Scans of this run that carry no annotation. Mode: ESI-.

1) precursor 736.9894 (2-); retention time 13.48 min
m/z;Abundance
130.864;5
152.995;19
248.662;5
279.233;100
280.238;16
281.250;27
282.254;6
303.234;15
305.248;14
821.053;6

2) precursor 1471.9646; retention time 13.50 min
m/z;Abundance
152.995;24
254.944;5
279.233;100
281.249;22
415.226;11
853.443;7
855.462;7
1471.969;11

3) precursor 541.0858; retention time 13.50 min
m/z;Abundance
195.025;8
213.014;77
217.033;16
326.092;4
497.096;100

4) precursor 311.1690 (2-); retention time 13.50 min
m/z;Abundance
60.745;2
82.878;1
98.955;1
183.012;10
184.020;2
197.028;1
216.662;4
250.994;2
290.984;6
311.169;100

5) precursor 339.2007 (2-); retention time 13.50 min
m/z;Abundance
60.743;2
79.596;2
183.012;8
184.019;2
216.626;3
216.652;6
278.985;2
290.988;2
318.983;5
339.200;100

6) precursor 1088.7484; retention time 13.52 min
m/z;Abundance
143.118;24
155.081;35
186.124;25
197.129;58
256.205;28
302.185;26
508.349;31
893.625;56
932.661;28
1088.749;100

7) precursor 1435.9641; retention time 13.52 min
m/z;Abundance
152.995;45
218.815;26
218.836;42
267.232;35
279.233;100
344.848;16
459.263;16
842.526;19
842.716;17
1399.244;21

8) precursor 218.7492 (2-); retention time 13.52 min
m/z;Abundance
61.003;31
88.088;22
132.990;37
154.993;28
170.987;54
178.958;23
178.992;96
190.991;35
198.982;100
199.000;85

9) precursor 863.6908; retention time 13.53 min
m/z;Abundance
61.007;50
61.010;61
213.015;100
236.268;41
435.899;40
709.620;53

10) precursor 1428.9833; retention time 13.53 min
m/z;Abundance
152.995;100
159.081;40
253.217;54
279.233;75
280.237;90
281.242;52
302.238;92
709.865;45
984.221;40
1251.963;43

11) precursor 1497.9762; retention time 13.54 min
m/z;Abundance
152.995;23
254.944;5
279.233;100
281.249;4
307.264;18
415.225;10
853.441;6
881.470;5
1497.987;8

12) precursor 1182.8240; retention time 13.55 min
m/z;Abundance
175.216;47
197.128;69
217.143;100
217.168;82
447.842;49
447.919;50
468.275;49
498.719;50
642.767;51
1022.186;53

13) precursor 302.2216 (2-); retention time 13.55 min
m/z;Abundance
60.718;38
70.347;45
76.170;34
79.652;33
109.258;35
172.735;37
216.989;40
217.147;100
257.022;67
282.981;59

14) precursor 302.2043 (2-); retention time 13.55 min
m/z;Abundance
55.536;37
55.588;45
57.096;45
61.010;100
61.490;37
78.524;41
113.079;44
210.601;41
256.027;46
282.978;66

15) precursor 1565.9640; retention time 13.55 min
m/z;Abundance
135.320;13
152.995;18
237.810;14
267.721;13
279.233;100
307.264;19
449.403;13
711.404;19
814.327;15
1067.096;14

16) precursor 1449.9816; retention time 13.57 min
m/z;Abundance
152.995;33
279.233;100
281.248;22
415.226;24
417.240;3
433.237;7
695.464;6
697.482;6

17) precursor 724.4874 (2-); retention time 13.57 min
m/z;Abundance
152.995;14
279.233;100
280.237;12
281.248;37
282.252;3
415.224;6

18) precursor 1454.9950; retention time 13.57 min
m/z;Abundance
152.995;68
218.830;12
279.233;100
280.236;94
281.241;48
282.250;24
283.255;12
415.226;12
416.231;15
417.234;14

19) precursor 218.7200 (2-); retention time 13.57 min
m/z;Abundance
50.409;17
109.680;17
132.990;38
154.992;38
170.987;50
178.992;76
198.981;100
198.999;68

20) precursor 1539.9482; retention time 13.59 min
m/z;Abundance
152.995;24
254.945;4
279.233;100
281.248;28
415.226;11
417.240;3
710.335;4
853.436;9
855.456;8
1471.944;14

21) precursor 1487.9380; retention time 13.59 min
m/z;Abundance
152.995;25
279.233;100
281.249;25
302.244;5
415.226;16
655.013;3
710.595;4
869.407;5
871.425;4
1487.930;8

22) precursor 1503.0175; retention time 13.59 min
m/z;Abundance
152.995;51
279.233;100
280.236;24
305.248;20
307.264;21
308.266;6
415.226;13
433.237;5
710.816;5
1167.152;4

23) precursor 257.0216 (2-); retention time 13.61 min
m/z;Abundance
61.003;11
108.022;6
209.004;8
213.014;100
216.990;24
228.987;8
236.996;13

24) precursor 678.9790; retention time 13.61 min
m/z;Abundance
59.892;5
61.009;9
166.992;100
302.238;16
314.986;20
333.182;4
648.530;6
678.982;16

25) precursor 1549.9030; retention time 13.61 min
m/z;Abundance
118.880;33
192.592;29
279.234;100
304.893;66
360.920;37
623.144;61
711.712;59
947.255;33
1498.766;33
1535.131;34

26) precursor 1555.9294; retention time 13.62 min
m/z;Abundance
129.739;12
152.995;24
178.455;12
215.576;78
279.233;100
281.247;17
606.040;14
947.287;13
1230.039;13
1333.471;12

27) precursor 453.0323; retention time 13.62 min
m/z;Abundance
143.011;24
213.014;39
302.234;7
340.808;6
453.034;100

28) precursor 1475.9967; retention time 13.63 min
m/z;Abundance
152.995;40
279.233;100
281.248;14
305.248;9
307.264;12
415.226;23
433.235;6
695.463;3
723.492;4

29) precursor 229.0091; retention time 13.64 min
m/z;Abundance
229.009;100

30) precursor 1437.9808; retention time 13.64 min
m/z;Abundance
152.995;49
253.216;7
267.232;29
279.233;100
281.248;21
302.243;15
374.153;6
415.227;11
1227.597;7
1299.863;9

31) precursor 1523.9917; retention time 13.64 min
m/z;Abundance
152.995;27
267.283;8
279.233;100
302.190;20
305.250;11
307.265;18
415.224;13
710.830;7
879.457;8
1523.972;9

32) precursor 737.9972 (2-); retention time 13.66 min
m/z;Abundance
152.995;17
279.233;100
280.237;12
281.249;21
305.249;14
307.264;22
308.268;5
415.224;6

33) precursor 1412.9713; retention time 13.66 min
m/z;Abundance
107.882;24
152.995;96
169.025;22
241.217;46
267.234;21
279.234;100
281.249;31
709.168;37

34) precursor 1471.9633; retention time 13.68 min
m/z;Abundance
152.995;22
254.944;5
279.233;100
280.237;3
281.249;21
302.190;4
415.225;13
853.441;14
855.457;13
1471.962;45

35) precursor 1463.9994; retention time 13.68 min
m/z;Abundance
152.995;39
215.060;6
215.084;21
279.233;100
279.267;7
293.250;4
295.265;10
415.225;21
433.233;7
711.496;5

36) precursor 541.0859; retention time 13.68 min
m/z;Abundance
59.925;3
195.022;7
212.992;7
213.014;86
217.026;15
257.005;5
339.726;3
497.096;100

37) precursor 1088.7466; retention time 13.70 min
m/z;Abundance
101.071;49
143.118;59
155.083;45
186.125;48
197.129;100
256.204;47
302.239;37
508.356;23
1017.425;22
1088.749;40

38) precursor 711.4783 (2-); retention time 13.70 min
m/z;Abundance
152.995;23
179.925;5
253.217;34
255.233;15
279.233;100
280.237;9
281.248;36
286.205;4
415.229;7
720.866;5

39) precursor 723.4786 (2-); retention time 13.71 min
m/z;Abundance
152.995;13
279.233;100
280.236;8
281.249;5
283.265;5
415.227;7

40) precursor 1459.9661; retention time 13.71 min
m/z;Abundance
152.995;44
207.038;22
265.218;21
267.233;39
279.234;100
281.249;45
436.394;23
709.896;43
711.630;28

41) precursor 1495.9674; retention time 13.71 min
m/z;Abundance
152.995;38
196.862;13
225.226;11
279.234;100
415.225;17
709.913;17

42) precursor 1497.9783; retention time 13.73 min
m/z;Abundance
152.995;26
254.944;5
279.233;100
281.249;17
305.250;8
307.265;11
415.226;12
853.436;5
881.476;4
1497.963;14

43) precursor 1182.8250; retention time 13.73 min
m/z;Abundance
197.129;100
295.231;60
421.813;60
581.901;61
916.688;71
933.453;70

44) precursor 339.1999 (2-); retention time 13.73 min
m/z;Abundance
58.905;2
60.748;3
183.011;10
216.624;5
216.650;3
278.987;4
290.986;2
298.994;4
318.978;3
339.200;100

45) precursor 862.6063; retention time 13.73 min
m/z;Abundance
61.001;80
150.892;59
213.015;100
301.907;51
357.835;51
622.602;58
675.183;60

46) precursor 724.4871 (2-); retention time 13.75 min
m/z;Abundance
152.995;13
279.233;100
280.236;15
281.249;29
415.224;7

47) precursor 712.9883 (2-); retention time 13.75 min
m/z;Abundance
152.995;22
253.217;41
254.221;8
255.232;4
279.233;49
280.235;10
281.249;100
282.252;17
302.244;4
389.212;5

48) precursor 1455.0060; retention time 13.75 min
m/z;Abundance
152.995;64
279.233;100
280.236;70
281.247;55
282.252;36
283.257;10
302.190;20
415.228;20
416.231;13
709.607;10

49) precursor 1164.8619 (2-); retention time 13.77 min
m/z;Abundance
253.218;13
279.233;100
281.249;93
282.253;14
302.187;21
415.227;13
432.514;10
533.974;11
1266.786;13
1927.476;14

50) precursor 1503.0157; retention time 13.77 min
m/z;Abundance
152.995;51
188.721;10
279.233;100
280.236;26
281.247;19
307.266;15
415.224;13
792.714;11
991.552;11
1266.345;10

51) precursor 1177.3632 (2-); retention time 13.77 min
m/z;Abundance
174.133;8
253.217;8
279.233;100
280.236;15
281.248;87
415.225;17
521.286;8
706.053;11
1519.357;9
1606.075;11

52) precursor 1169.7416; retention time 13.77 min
m/z;Abundance
152.995;19
200.836;7
279.233;100
280.237;7
281.247;32
302.237;16
415.225;10
417.240;7
706.048;8
792.122;9

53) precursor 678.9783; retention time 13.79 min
m/z;Abundance
82.042;4
166.992;100
217.928;10
217.952;9
251.114;5
314.987;17
505.301;5
678.976;15

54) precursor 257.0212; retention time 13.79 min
m/z;Abundance
61.013;18
190.992;15
213.014;92
216.990;36
219.846;38
220.845;14
221.842;91
228.989;19
236.996;19
257.025;100

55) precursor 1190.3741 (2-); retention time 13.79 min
m/z;Abundance
279.233;89
280.237;14
281.249;100
282.253;11
302.191;14
307.265;10
415.228;14
417.241;6
710.371;7
1850.084;5

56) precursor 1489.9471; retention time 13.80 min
m/z;Abundance
152.995;34
279.233;100
281.249;61
302.238;10
317.135;7
415.228;12
463.662;7
651.476;7
1041.807;9
1489.946;9

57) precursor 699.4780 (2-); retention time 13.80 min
m/z;Abundance
152.995;29
227.202;23
253.217;49
254.221;5
255.233;44
279.233;67
280.237;8
281.249;100
282.253;10
389.210;5

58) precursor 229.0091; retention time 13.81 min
m/z;Abundance
229.009;100

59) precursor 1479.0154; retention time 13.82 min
m/z;Abundance
152.995;49
279.233;100
280.236;26
281.249;24
282.252;6
307.264;17
308.268;5
415.226;19
416.229;5
433.237;8

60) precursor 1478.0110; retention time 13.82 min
m/z;Abundance
152.995;42
279.233;100
280.236;4
281.249;25
307.264;20
309.279;4
415.225;24
433.235;8
697.479;7
723.499;5

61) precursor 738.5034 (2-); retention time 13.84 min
m/z;Abundance
152.995;16
279.233;100
280.236;10
281.249;43
282.252;4
307.264;36
308.267;4
309.279;10
415.228;9

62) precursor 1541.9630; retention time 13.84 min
m/z;Abundance
143.114;6
152.995;30
197.798;6
232.304;6
279.233;100
281.248;55
302.239;20
415.227;13
855.451;24
1473.968;16

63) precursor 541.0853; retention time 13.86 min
m/z;Abundance
61.007;3
61.010;5
195.024;11
213.014;76
257.005;7
497.096;100

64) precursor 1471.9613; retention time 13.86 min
m/z;Abundance
152.995;27
217.038;7
254.943;6
279.233;100
280.237;7
281.248;21
415.225;11
853.441;4
855.448;5
1471.949;7

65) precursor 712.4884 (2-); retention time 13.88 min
m/z;Abundance
152.995;22
253.218;10
255.233;45
256.237;3
279.233;100
280.237;9
281.249;68
282.252;4
391.224;7
415.226;7

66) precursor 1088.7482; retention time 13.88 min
m/z;Abundance
143.119;66
155.082;53
186.124;28
197.129;100
210.046;27
256.202;29
710.335;41
734.834;32
893.614;26
1088.746;36

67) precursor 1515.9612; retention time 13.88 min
m/z;Abundance
111.488;8
152.995;31
253.218;9
255.233;28
279.233;100
281.249;35
307.264;14
415.224;12
711.296;12
1447.968;10

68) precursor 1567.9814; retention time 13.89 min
m/z;Abundance
152.995;26
279.233;100
281.250;27
302.241;18
372.635;12
415.225;19
522.221;12
571.684;12
709.840;19
1499.999;21

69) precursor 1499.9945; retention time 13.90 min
m/z;Abundance
152.995;29
254.945;5
279.233;100
281.248;25
307.264;13
309.281;9
415.225;13
855.460;7
881.472;5
1499.995;12

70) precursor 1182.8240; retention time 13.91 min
m/z;Abundance
196.242;67
230.799;69
230.824;82
302.236;100
343.950;73
383.873;71
487.006;71
549.994;77
876.461;77

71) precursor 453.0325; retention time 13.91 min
m/z;Abundance
61.010;13
143.010;20
213.014;55
285.225;6
453.034;100

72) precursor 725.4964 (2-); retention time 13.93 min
m/z;Abundance
152.995;22
216.493;7
255.234;6
279.233;100
280.236;14
281.249;99
282.252;10
307.265;3
415.226;9
417.241;4

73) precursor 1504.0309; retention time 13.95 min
m/z;Abundance
138.196;8
152.995;53
279.233;100
280.239;10
281.249;13
305.249;10
307.265;26
309.282;19
415.226;22
584.150;9

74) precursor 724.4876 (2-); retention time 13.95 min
m/z;Abundance
100.377;3
152.995;14
279.233;100
280.237;22
281.249;28
282.252;3
415.225;6
709.394;4

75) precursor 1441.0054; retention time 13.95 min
m/z;Abundance
152.995;100
267.232;62
279.233;100
280.238;42
281.249;63
302.184;58
491.749;33
686.812;32
709.971;38
854.227;32

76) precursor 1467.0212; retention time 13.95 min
m/z;Abundance
152.995;55
237.999;13
279.234;100
280.237;16
281.249;27
295.264;35
415.226;29
711.516;15
1107.023;16
1156.777;16

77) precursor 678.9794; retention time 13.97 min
m/z;Abundance
59.074;5
128.020;5
166.992;100
217.936;17
217.957;5
306.918;5
314.986;16
321.720;6
323.130;5
678.983;13

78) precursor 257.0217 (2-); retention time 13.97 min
m/z;Abundance
61.003;13
188.997;13
213.014;100
216.989;39
219.845;35
220.846;16
221.842;68
228.988;15
236.996;16
257.022;60

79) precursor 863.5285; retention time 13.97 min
m/z;Abundance
111.890;26
156.081;30
213.014;100
805.667;34

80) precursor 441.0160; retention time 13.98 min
m/z;Abundance
61.007;12
96.959;14
441.016;100

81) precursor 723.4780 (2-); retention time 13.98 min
m/z;Abundance
152.995;14
201.743;4
279.233;100
280.236;8
283.265;9
333.212;3
386.946;4
415.226;7
999.669;4
1319.633;4

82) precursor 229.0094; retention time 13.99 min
m/z;Abundance
229.009;100

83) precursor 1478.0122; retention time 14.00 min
m/z;Abundance
152.995;44
279.233;100
280.236;5
281.248;25
305.249;4
307.264;14
309.279;8
415.227;23
433.237;8
723.493;6

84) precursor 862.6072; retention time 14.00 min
m/z;Abundance
61.012;100
72.931;53
93.063;51
213.015;70
222.997;52
625.863;52
713.401;82

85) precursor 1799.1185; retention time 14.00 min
m/z;Abundance
146.444;41
171.617;29
302.188;100
337.799;33
713.603;45
756.480;37

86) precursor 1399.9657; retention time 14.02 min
m/z;Abundance
134.948;11
152.995;47
232.156;14
253.216;33
255.233;100
279.234;55
281.248;24
391.226;17
697.790;16
796.163;16

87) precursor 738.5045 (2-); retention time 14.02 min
m/z;Abundance
152.995;18
218.264;12
255.234;9
279.233;100
280.237;14
281.248;45
282.253;7
307.265;30
309.280;12
415.227;10

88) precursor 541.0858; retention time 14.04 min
m/z;Abundance
195.023;12
213.014;71
217.016;9
239.986;3
257.005;4
369.037;3
382.427;3
497.096;100

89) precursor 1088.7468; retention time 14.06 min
m/z;Abundance
143.118;75
155.082;63
157.134;43
186.124;68
197.129;100
256.202;63
508.346;40
737.531;35
893.621;44
986.071;36

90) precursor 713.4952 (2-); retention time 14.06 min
m/z;Abundance
152.995;20
253.218;5
255.233;45
256.237;7
279.233;47
280.236;11
281.249;100
282.253;11
391.225;5
415.224;4

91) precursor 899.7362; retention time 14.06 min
m/z;Abundance
553.099;80
670.505;100
843.840;89
879.240;90

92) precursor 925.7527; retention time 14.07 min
m/z;Abundance
132.385;45
302.238;100

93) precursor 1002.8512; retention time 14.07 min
m/z;Abundance
98.869;72
105.869;68
632.195;83
675.077;80
704.561;100

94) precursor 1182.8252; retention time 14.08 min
m/z;Abundance
122.888;85
343.354;79
748.074;97
750.220;95
962.153;86
1001.103;95
1063.637;91
1139.403;100

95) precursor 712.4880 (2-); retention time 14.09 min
m/z;Abundance
111.064;10
131.436;9
135.294;9
152.995;32
253.218;19
255.232;52
279.233;100
280.236;13
281.249;92
1116.692;12

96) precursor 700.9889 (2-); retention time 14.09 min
m/z;Abundance
152.995;25
217.309;13
253.216;28
255.233;92
256.236;12
279.233;36
280.236;9
281.249;100
282.251;18
391.225;11

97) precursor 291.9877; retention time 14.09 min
m/z;Abundance
61.011;4
61.014;3
228.025;100
291.987;96

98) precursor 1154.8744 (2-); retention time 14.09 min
m/z;Abundance
255.234;34
279.232;41
281.249;100
282.252;18
602.671;15
784.810;16
922.524;15
973.391;17
1215.304;19

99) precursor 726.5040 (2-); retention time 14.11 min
m/z;Abundance
152.995;17
255.233;11
279.233;50
280.238;10
281.249;100
282.252;16
302.189;4
307.264;11
415.225;4
417.240;5

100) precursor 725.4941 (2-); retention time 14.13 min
m/z;Abundance
152.995;21
216.624;14
255.233;8
279.233;100
279.267;5
280.236;23
281.249;74
282.252;11
283.265;4
415.225;7

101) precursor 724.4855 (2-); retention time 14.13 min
m/z;Abundance
107.813;3
128.797;3
152.996;12
279.233;100
280.236;26
281.248;20
415.224;7
704.239;4
712.841;3
876.061;3

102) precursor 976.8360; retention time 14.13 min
m/z;Abundance
173.024;63
326.041;56
460.133;51
494.500;59
658.832;69
710.666;100
915.495;57

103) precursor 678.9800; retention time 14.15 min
m/z;Abundance
166.992;100
180.996;5
217.948;13
314.987;18
364.938;5
678.974;17

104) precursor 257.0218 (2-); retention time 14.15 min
m/z;Abundance
60.841;13
213.014;95
215.562;32
215.588;20
216.989;33
219.845;56
220.844;29
221.842;100
228.989;22
236.996;25

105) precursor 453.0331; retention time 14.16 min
m/z;Abundance
61.006;11
61.078;6
92.905;6
143.010;18
213.014;50
453.034;100

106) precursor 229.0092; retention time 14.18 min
m/z;Abundance
229.009;100

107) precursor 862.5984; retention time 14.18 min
m/z;Abundance
61.008;76
61.011;78
213.013;94
302.244;97
319.816;49
321.241;46
710.247;100
844.370;63

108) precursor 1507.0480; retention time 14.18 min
m/z;Abundance
137.812;24
152.995;79
158.468;24
279.233;100
280.237;29
281.250;25
302.187;40
415.227;29
710.324;30
738.347;24

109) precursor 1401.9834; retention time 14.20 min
m/z;Abundance
152.995;41
253.218;4
255.233;100
279.234;20
281.249;24
302.237;5
391.226;24
409.235;7
671.467;8
673.477;6

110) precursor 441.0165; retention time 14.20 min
m/z;Abundance
61.003;8
96.959;8
206.190;7
235.890;6
267.982;6
281.926;7
302.189;7
380.977;7
420.996;7
441.017;100

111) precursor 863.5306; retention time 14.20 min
m/z;Abundance
61.001;66
81.048;27
213.015;100
256.798;34
302.236;52
475.810;35
575.523;32

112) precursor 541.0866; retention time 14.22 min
m/z;Abundance
61.010;7
195.024;8
204.985;3
213.014;77
231.024;4
257.005;7
497.095;100

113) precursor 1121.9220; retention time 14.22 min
m/z;Abundance
78.958;44
168.043;46
217.029;100
279.867;21
281.248;50
692.880;22
788.931;22

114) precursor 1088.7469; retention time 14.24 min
m/z;Abundance
143.118;57
144.102;34
155.082;58
186.124;52
197.129;100
256.204;46
302.238;49
508.345;32
893.618;38
1088.736;33

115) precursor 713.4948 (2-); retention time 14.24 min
m/z;Abundance
126.382;6
152.995;25
255.233;56
256.238;7
279.232;50
280.237;7
281.248;100
282.253;13
391.224;6
424.771;6

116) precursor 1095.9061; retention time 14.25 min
m/z;Abundance
78.958;100
168.042;58
255.233;84
283.264;28
302.240;24
526.686;16
710.224;20
751.615;15
779.645;39
1035.882;16

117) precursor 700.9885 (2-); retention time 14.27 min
m/z;Abundance
117.925;9
152.995;32
255.233;100
279.234;60
281.249;75
282.251;15
572.849;10
680.995;9
704.700;10
827.270;9

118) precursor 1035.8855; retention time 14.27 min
m/z;Abundance
78.958;100
168.042;51
255.233;50
281.247;23
283.264;21
302.182;29
688.087;18
704.992;18
751.599;22
779.642;25

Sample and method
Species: Mus musculus
Instrument: Thermo Q Exactive HF-X Orbitrap
Material: liver
Method: reversed phase C18 lipidomics, positive/negative switching
Extract: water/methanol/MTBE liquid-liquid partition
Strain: C57BL/6J
Genotype: p53 K316P mutant
This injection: chromatography: Reversed phase; Acquity BEH C18 (100 x 2.1mm, 1.7um)
Study: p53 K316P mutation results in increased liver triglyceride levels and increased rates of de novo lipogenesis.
